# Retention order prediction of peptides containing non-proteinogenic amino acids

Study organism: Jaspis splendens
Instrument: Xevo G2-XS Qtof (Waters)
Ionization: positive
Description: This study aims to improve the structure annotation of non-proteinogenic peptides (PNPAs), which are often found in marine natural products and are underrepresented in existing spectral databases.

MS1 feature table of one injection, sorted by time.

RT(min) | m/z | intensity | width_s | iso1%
10.94 | 147.935 | 3.7e2 | 2 | -
10.94 | 112.020 | 2.4e2 | 1 | -
10.95 | 667.634 | 4.2e2 | 1 | 62
10.95 | 171.151 | 3.8e2 | 1 | -
10.95 | 667.642 | 2.9e2 | 1 | -
10.95 | 101.080 | 3.6e2 | 1 | -
10.95 | 111.022 | 3.5e2 | 1 | -
10.95 | 241.220 | 2.9e2 | 2 | -
10.95 | 854.695 | 2.5e2 | 1 | -
10.95 | 279.234 | 2.3e2 | 1 | -
10.96 | 269.248 | 3.6e2 | 1 | -
10.96 | 116.108 | 3.5e2 | 0 | -
10.96 | 352.315 | 4.3e2 | 1 | -
10.96 | 311.255 | 4.8e2 | 2 | -
10.96 | 149.022 | 3.5e2 | 1 | -
10.96 | 551.504 | 3.3e2 | 2 | -
10.96 | 565.491 | 2.6e2 | 1 | -
10.96 | 538.159 | 2.4e2 | 1 | -
10.97 | 311.295 | 2.6e2 | 1 | -
10.97 | 85.085 | 5.8e2 | 1 | -
10.97 | 86.080 | 3.3e2 | 1 | -
10.98 | 299.263 | 3.4e2 | 1 | -
10.98 | 182.957 | 2.7e2 | 1 | -
10.98 | 301.297 | 3.0e2 | 1 | -
10.98 | 249.260 | 2.8e2 | 1 | -
10.98 | 88.072 | 4.7e2 | 1 | -
10.98 | 112.087 | 2.7e2 | 1 | -
10.98 | 854.710 | 2.5e2 | 1 | -
10.98 | 399.326 | 2.4e2 | 2 | -
10.98 | 565.484 | 4.3e2 | 1 | -
10.98 | 715.207 | 4.3e2 | 2 | -
10.98 | 171.147 | 2.6e2 | 2 | -
10.99 | 268.272 | 4.2e2 | 2 | -
10.99 | 399.331 | 2.5e2 | 1 | -
10.99 | 149.020 | 2.3e2 | 1 | -
10.99 | 136.017 | 2.3e2 | 1 | -
10.99 | 547.471 | 4.5e2 | 1 | -
10.99 | 182.964 | 3.4e2 | 1 | -
10.99 | 365.323 | 2.9e2 | 1 | -
10.99 | 281.244 | 4.2e2 | 1 | -
10.99 | 536.167 | 3.3e2 | 3 | -
10.99 | 391.281 | 2.5e2 | 1 | -
11.00 | 279.229 | 2.8e2 | 1 | -
11.00 | 284.266 | 3.4e2 | 1 | -
11.00 | 365.316 | 2.7e2 | 1 | -
11.00 | 88.075 | 6.1e2 | 3 | -
11.00 | 297.241 | 3.1e2 | 1 | -
11.00 | 60.044 | 5.7e2 | 1 | -
11.00 | 86.081 | 3.1e2 | 2 | -
11.00 | 111.019 | 2.7e2 | 2 | -
11.00 | 127.107 | 2.6e2 | 1 | -
11.01 | 255.235 | 4.8e2 | 2 | -
11.01 | 547.463 | 3.4e2 | 1 | -
11.01 | 116.109 | 2.9e2 | 1 | -
11.01 | 666.639 | 2.8e2 | 1 | -
11.01 | 279.099 | 2.3e2 | 1 | -
11.01 | 281.248 | 6.1e2 | 0 | -
11.01 | 526.428 | 3.0e2 | 1 | -
11.02 | 565.482 | 3.5e2 | 1 | -
11.02 | 403.229 | 3.2e2 | 1 | -
11.02 | 112.085 | 2.6e2 | 3 | -
11.02 | 297.244 | 2.6e2 | 1 | -
11.02 | 60.047 | 3.4e2 | 1 | -
11.02 | 365.304 | 4.4e2 | 1 | -
11.02 | 149.022 | 3.5e2 | 3 | -
11.02 | 144.982 | 2.7e2 | 1 | -
11.02 | 297.283 | 2.7e2 | 1 | -
11.03 | 147.926 | 2.5e2 | 1 | -
11.03 | 281.243 | 3.7e2 | 1 | -
11.03 | 531.268 | 2.6e2 | 1 | -
11.03 | 536.169 | 4.6e2 | 2 | -
11.03 | 269.249 | 3.4e2 | 1 | -
11.03 | 137.108 | 2.7e2 | 2 | -
11.03 | 377.322 | 2.4e2 | 1 | -
11.04 | 149.929 | 4.8e2 | 7 | -
11.04 | 632.355 | 4.0e2 | 1 | -
11.04 | 526.424 | 3.8e2 | 1 | -
11.04 | 715.198 | 2.8e2 | 3 | -
11.04 | 353.300 | 2.5e2 | 1 | -
11.04 | 116.106 | 3.7e2 | 1 | -
11.04 | 662.457 | 2.6e2 | 1 | -
11.04 | 565.488 | 2.6e2 | 0 | -
11.04 | 885.226 | 2.3e2 | 1 | -
11.04 | 297.276 | 2.5e2 | 1 | -
11.04 | 718.537 | 2.9e2 | 1 | -
11.05 | 482.406 | 2.9e2 | 1 | -
11.05 | 745.570 | 4.0e2 | 3 | -
11.05 | 109.100 | 2.8e2 | 1 | -
11.05 | 377.325 | 2.3e2 | 1 | -
11.05 | 662.438 | 2.3e2 | 1 | -
11.06 | 863.217 | 3.6e2 | 1 | -
11.06 | 86.077 | 2.3e2 | 1 | -
11.06 | 116.110 | 3.0e2 | 1 | -
11.06 | 112.084 | 2.4e2 | 1 | -
11.07 | 136.021 | 3.6e2 | 1 | -
11.07 | 297.275 | 2.9e2 | 1 | -
11.07 | 438.381 | 2.6e2 | 1 | -
11.07 | 171.152 | 4.4e2 | 1 | -
11.07 | 88.080 | 3.8e2 | 3 | -
11.07 | 147.931 | 4.5e2 | 4 | -
